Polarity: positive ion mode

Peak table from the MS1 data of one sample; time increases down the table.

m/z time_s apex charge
872.537 489 1.9e4 1
834.593 489 1.9e4 -
339.182 489 1.2e4 1
846.522 489 1.1e4 1
835.663 489 9.8e3 -
860.613 489 6.5e3 1
818.598 489 5.6e3 1
880.576 489 5.3e3 1
765.514 489 4.4e3 -
719.460 489 4.3e3 1
870.522 489 4.2e3 1
305.158 489 4.1e3 -
739.520 489 4.0e3 -
586.421 489 3.8e3 1
378.210 489 3.7e3 -
463.202 489 3.5e3 -
697.795 489 3.3e3 -
457.399 489 3.2e3 -
837.677 489 3.1e3 -
475.159 489 2.8e3 -
625.390 489 2.0e4 1
804.839 489 2.0e4 -
413.266 489 1.9e4 1
380.208 489 1.9e4 1
265.253 489 1.8e4 1
740.550 489 1.6e4 1
782.851 489 1.4e4 -
778.820 489 8.2e3 -
745.478 489 7.9e3 1
876.569 489 6.8e3 1
795.507 489 6.5e3 -
796.598 489 6.1e3 -
770.499 489 5.5e3 1
327.225 489 5.5e3 1
713.443 489 5.3e3 -
630.447 489 4.3e3 -
563.234 489 4.3e3 -
752.801 489 4.1e3 -
816.551 489 3.6e3 -
764.540 489 3.5e3 -
158.154 489 3.3e3 -
711.408 489 3.2e3 1
723.814 489 2.7e3 -
790.537 489 1.4e4 1
850.552 489 1.2e4 1
301.075 489 9.5e3 1
889.523 489 7.3e3 -
792.582 489 7.0e3 1
896.536 489 5.9e3 1
744.573 489 5.5e3 -
836.611 489 5.4e3 -
824.553 489 5.0e3 -
693.447 489 3.9e3 1
718.572 489 3.4e3 -
922.552 489 2.8e3 1
283.261 489 2.8e3 -
218.151 490 3.3e3 -
844.521 490 3.3e3 1
722.513 490 2.7e3 -
681.572 491 6.0e3 1
768.560 491 7.4e3 -
651.564 492 9.9e3 1
383.202 492 9.3e3 -
236.070 492 5.3e3 -
677.572 493 3.1e3 -
913.524 494 3.3e3 -
451.317 494 1.8e4 1
719.627 494 1.2e4 1
496.375 494 2.9e3 -
421.230 494 2.8e3 -
512.503 494 9.2e3 1
229.139 495 6.8e3 -
230.141 496 3.3e3 -
494.564 496 8.7e3 1
354.284 496 6.9e3 -
474.267 496 2.9e3 -
421.236 496 2.8e3 -
217.107 497 7.9e3 -
336.324 497 3.9e3 -
748.525 498 6.9e3 1
311.315 498 4.9e3 1
568.427 498 8.5e3 1
190.109 498 2.9e3 -
428.336 499 8.8e3 -
568.563 499 3.7e3 -
399.251 499 3.2e3 -
194.153 500 1.7e4 -
220.023 500 5.1e3 -
516.386 500 4.9e3 -
610.576 500 4.2e3 1
384.309 500 3.7e3 -
460.272 500 3.6e3 -
429.339 500 2.9e3 -
177.112 501 2.9e3 -
472.362 501 7.6e3 1
812.553 501 3.3e3 -
768.561 501 2.8e3 -
218.151 501 3.0e3 -
312.090 502 4.8e3 -
136.021 502 4.8e3 -
744.562 502 4.1e3 -
790.555 502 3.8e3 -
726.500 502 2.8e3 -
341.303 502 6.9e3 1
766.558 503 4.3e3 -
534.391 503 3.6e3 -
633.149 503 1.0e4 1
355.069 503 3.1e3 1
371.100 503 3.4e3 1
415.216 504 2.7e3 -
245.099 504 3.0e3 -
229.142 504 8.8e3 -
357.137 505 7.2e3 -
425.212 505 6.8e3 1
149.081 505 5.4e3 -
110.071 505 7.8e3 -
165.112 505 3.8e3 -
230.138 505 3.1e3 -
299.140 506 3.2e3 -
217.104 506 9.7e3 -
820.612 506 4.3e3 1
776.586 507 9.0e3 1
236.073 507 5.2e3 -
177.113 507 2.9e3 -
220.026 507 5.1e3 -
686.438 508 7.9e3 1
236.070 508 5.2e3 -
732.560 508 1.9e4 1
737.517 508 6.5e3 1
523.600 508 4.9e3 -
685.434 509 2.0e4 -
522.596 509 1.1e4 1
567.378 509 9.1e3 1
607.391 509 5.0e3 -
740.523 509 3.0e3 -
693.492 509 1.2e4 1
247.167 509 5.5e3 -
593.392 510 7.4e3 1
672.538 510 2.8e3 -
649.463 510 2.1e4 1
650.465 510 6.3e3 1
312.330 510 8.0e3 -
280.098 510 5.2e3 -
229.139 511 8.9e3 -
261.130 511 8.3e3 -
406.263 511 5.6e3 -
834.597 511 5.0e3 -
515.356 511 3.0e3 -
831.568 511 1.6e4 -
427.305 511 7.5e3 -
628.515 511 5.3e3 1
471.331 511 4.8e3 -
271.154 511 3.7e3 -
856.576 511 3.0e3 -
473.361 511 1.3e4 1
540.462 511 1.0e4 1
512.431 511 7.3e3 1
584.488 512 8.3e3 1
229.142 512 9.0e3 -
744.557 512 6.2e3 -
766.543 513 5.1e3 1
820.522 513 3.5e3 -
218.148 513 2.8e3 -
638.609 513 3.5e3 1
889.526 514 5.0e3 1
872.539 515 3.4e3 -
149.023 515 1.3e4 -
429.239 516 8.4e3 -
121.028 516 3.9e3 -
167.032 516 3.2e3 -
217.107 517 8.0e3 -
401.340 519 4.7e3 -
766.538 520 3.7e3 -
235.043 520 2.9e3 -
459.300 520 1.2e4 1
504.359 520 5.4e3 1
481.284 520 4.7e3 1
248.055 520 4.5e3 -
403.239 520 4.1e3 1
306.132 520 2.7e3 1
220.023 521 6.2e3 -
792.585 521 3.0e3 -
744.566 521 2.8e3 -
550.626 523 8.3e3 1
236.070 523 4.1e3 -
229.142 525 7.9e3 -
234.040 526 2.0e4 -
321.314 526 3.8e3 1
766.570 526 7.4e3 -
217.107 526 9.0e3 -
788.551 527 3.5e3 -
767.574 527 3.2e3 -
229.139 528 8.0e3 -
312.327 531 1.3e4 1
229.142 531 6.9e3 -
217.104 531 8.2e3 -
441.297 532 7.9e3 1
732.551 532 1.6e4 -
419.316 532 5.3e3 1
807.567 532 5.2e3 -
